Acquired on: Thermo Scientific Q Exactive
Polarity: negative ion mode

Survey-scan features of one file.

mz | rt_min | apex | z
148.906 | 8.06 | 4.7e5 | -
141.071 | 8.07 | 3.5e5 | 1
146.908 | 8.13 | 1.0e6 | -
140.963 | 8.14 | 3.8e5 | -
171.958 | 8.17 | 8.6e5 | -
141.071 | 8.21 | 3.9e5 | -
115.004 | 8.22 | 3.5e5 | -
173.956 | 8.24 | 3.9e5 | -
140.963 | 8.25 | 3.9e5 | 1
141.070 | 8.27 | 3.8e5 | -
114.936 | 8.30 | 9.1e5 | -
140.963 | 8.30 | 4.0e5 | -
141.070 | 8.31 | 3.9e5 | -
140.964 | 8.33 | 3.7e5 | -
114.936 | 8.37 | 8.5e5 | -
141.070 | 8.39 | 3.9e5 | -
96.960 | 8.41 | 4.0e6 | -
141.071 | 8.44 | 3.9e5 | -
215.838 | 8.47 | 4.0e5 | -
121.030 | 8.48 | 2.3e6 | -
224.803 | 8.49 | 3.8e5 | -
140.964 | 8.52 | 3.8e5 | 1
140.964 | 8.58 | 3.6e5 | -
382.550 | 8.61 | 5.7e5 | 1
141.070 | 8.63 | 3.6e5 | 1
662.102 | 8.75 | 7.2e5 | 1
147.947 | 8.82 | 1.4e6 | -
149.945 | 8.83 | 7.2e5 | -
103.957 | 8.83 | 5.2e5 | -
160.935 | 8.84 | 5.7e5 | -
143.916 | 8.88 | 6.9e5 | -
99.926 | 8.89 | 7.9e5 | -
173.009 | 8.93 | 5.2e5 | 1
565.048 | 8.95 | 5.8e5 | 1
121.031 | 8.97 | 2.1e6 | -
147.030 | 9.19 | 6.0e5 | -
426.022 | 9.24 | 5.2e5 | 1
126.905 | 9.35 | 6.4e5 | -
126.905 | 9.47 | 6.7e5 | -
159.939 | 9.47 | 4.2e5 | 1
158.939 | 9.48 | 1.4e6 | 1
134.895 | 9.48 | 4.7e5 | -
116.929 | 9.51 | 2.6e6 | -
121.030 | 9.53 | 1.7e6 | -
371.538 | 9.66 | 1.2e6 | 2
121.030 | 9.67 | 1.9e6 | -
579.027 | 9.67 | 1.2e6 | 1
289.010 | 9.68 | 5.9e5 | 2
88.988 | 9.77 | 4.2e5 | -
191.020 | 9.81 | 2.8e6 | 1
194.946 | 9.81 | 5.6e5 | -
78.959 | 9.86 | 3.4e6 | -
121.030 | 9.86 | 1.9e6 | -
96.970 | 9.87 | 1.4e7 | -
505.988 | 9.87 | 1.1e6 | 1
126.905 | 9.90 | 6.6e5 | -
178.973 | 9.91 | 5.5e5 | -
121.031 | 10.09 | 1.8e6 | -
121.031 | 10.09 | 1.3e6 | -
168.043 | 10.36 | 1.8e6 | -
242.080 | 10.37 | 3.4e6 | 1
131.083 | 10.38 | 7.4e5 | 1
126.905 | 10.42 | 5.9e5 | -
126.905 | 10.45 | 5.7e5 | -
173.104 | 10.45 | 5.5e5 | -
125.900 | 10.47 | 1.5e6 | -
667.064 | 10.53 | 3.7e5 | 1
611.145 | 10.54 | 6.6e5 | 1
125.900 | 10.58 | 1.9e6 | -
126.905 | 10.58 | 5.3e5 | -
145.098 | 11.36 | 2.2e6 | 1
146.966 | 11.49 | 5.0e5 | -
125.900 | 12.79 | 6.2e5 | -
147.030 | 12.87 | 7.0e5 | -
103.004 | 12.89 | 3.9e5 | -
121.031 | 12.93 | 2.9e6 | -
88.988 | 12.96 | 4.5e5 | 1
96.960 | 12.98 | 6.2e5 | -
116.929 | 13.04 | 9.1e5 | -
121.031 | 13.06 | 1.5e6 | -
191.020 | 13.06 | 1.1e6 | -
121.030 | 13.34 | 3.6e6 | 1
130.087 | 13.38 | 1.0e6 | 1
116.072 | 13.38 | 7.8e5 | 1
134.047 | 13.38 | 7.0e5 | 1
119.035 | 14.05 | 9.9e6 | -
121.030 | 14.05 | 5.5e6 | -
103.040 | 14.05 | 5.1e5 | -
98.025 | 14.05 | 3.5e5 | -
116.072 | 14.17 | 5.4e5 | 1
121.031 | 14.35 | 4.8e5 | -
121.031 | 14.55 | 4.8e5 | -
121.031 | 14.81 | 5.5e5 | -
121.031 | 15.28 | 4.8e6 | -
121.030 | 15.41 | 4.9e6 | -
129.056 | 15.41 | 7.4e5 | -
121.030 | 15.46 | 4.3e6 | -
201.025 | 15.48 | 4.0e5 | 1
130.087 | 15.49 | 1.6e6 | 1
116.072 | 15.49 | 8.7e5 | 1
111.020 | 15.49 | 4.9e5 | 1
119.035 | 15.50 | 1.6e7 | 1
134.047 | 15.50 | 3.3e6 | 1
120.035 | 15.50 | 1.6e6 | 1
98.025 | 15.50 | 4.1e5 | -
147.030 | 15.54 | 8.4e5 | 1
133.014 | 15.55 | 5.9e5 | 1
96.960 | 15.55 | 3.8e5 | -
116.929 | 15.56 | 7.3e5 | -
191.020 | 15.57 | 4.8e6 | 1
125.900 | 15.57 | 4.8e5 | -
88.988 | 15.57 | 4.8e5 | -
121.030 | 15.58 | 2.0e6 | -
196.895 | 15.58 | 4.4e5 | -
216.928 | 15.58 | 3.7e5 | -
111.009 | 15.58 | 3.5e5 | 1
96.970 | 15.59 | 1.7e7 | 1
114.936 | 15.59 | 4.2e5 | -
176.936 | 15.59 | 4.0e5 | -
78.959 | 15.60 | 4.0e6 | -
194.946 | 15.60 | 9.1e5 | -
121.030 | 15.61 | 2.3e6 | -
119.035 | 15.67 | 2.2e7 | 1
134.047 | 15.67 | 3.7e6 | 1
89.024 | 15.67 | 2.9e6 | 1
120.035 | 15.67 | 2.7e6 | 1
75.008 | 15.67 | 2.1e6 | 1
103.040 | 15.67 | 7.1e5 | -
111.020 | 15.67 | 6.8e5 | -
98.025 | 15.67 | 4.8e5 | -
174.947 | 15.71 | 3.9e5 | -
121.031 | 15.94 | 5.4e6 | -
389.291 | 15.98 | 7.2e5 | 1
119.035 | 16.07 | 1.5e7 | 1
120.035 | 16.07 | 2.7e6 | 1
134.047 | 16.07 | 2.4e6 | 1
111.020 | 16.07 | 4.7e5 | -
121.031 | 16.28 | 8.2e6 | -
121.031 | 16.32 | 4.0e6 | -
121.030 | 16.38 | 4.4e6 | -
121.031 | 16.43 | 3.8e6 | -
120.035 | 16.59 | 2.2e6 | 1
119.035 | 16.60 | 1.2e7 | 1
134.047 | 16.60 | 1.9e6 | 1
111.020 | 16.60 | 4.2e5 | -
103.040 | 16.60 | 4.1e5 | 1
121.031 | 16.69 | 5.8e6 | -
121.031 | 16.75 | 3.0e6 | -
121.030 | 16.79 | 4.2e6 | -
121.031 | 16.85 | 8.9e6 | -
111.020 | 16.90 | 4.1e5 | -
121.030 | 17.01 | 4.4e6 | -
121.031 | 17.18 | 5.2e6 | -
121.030 | 17.35 | 3.1e6 | -
121.031 | 17.36 | 6.8e6 | -
121.031 | 17.52 | 9.2e6 | 1
120.035 | 17.52 | 1.6e6 | -
134.047 | 17.52 | 1.6e6 | 1
121.031 | 17.57 | 1.4e6 | -
194.906 | 17.58 | 6.2e5 | -
121.030 | 17.70 | 4.8e6 | -
121.032 | 17.82 | 6.2e5 | -
172.958 | 17.86 | 5.6e5 | -
155.002 | 17.94 | 7.3e6 | 1
156.001 | 17.94 | 3.9e5 | -
94.981 | 18.01 | 4.5e6 | -
86.000 | 18.46 | 4.4e5 | -
121.030 | 18.62 | 1.7e6 | -
121.030 | 18.93 | 1.7e6 | -
121.030 | 19.08 | 1.7e6 | -
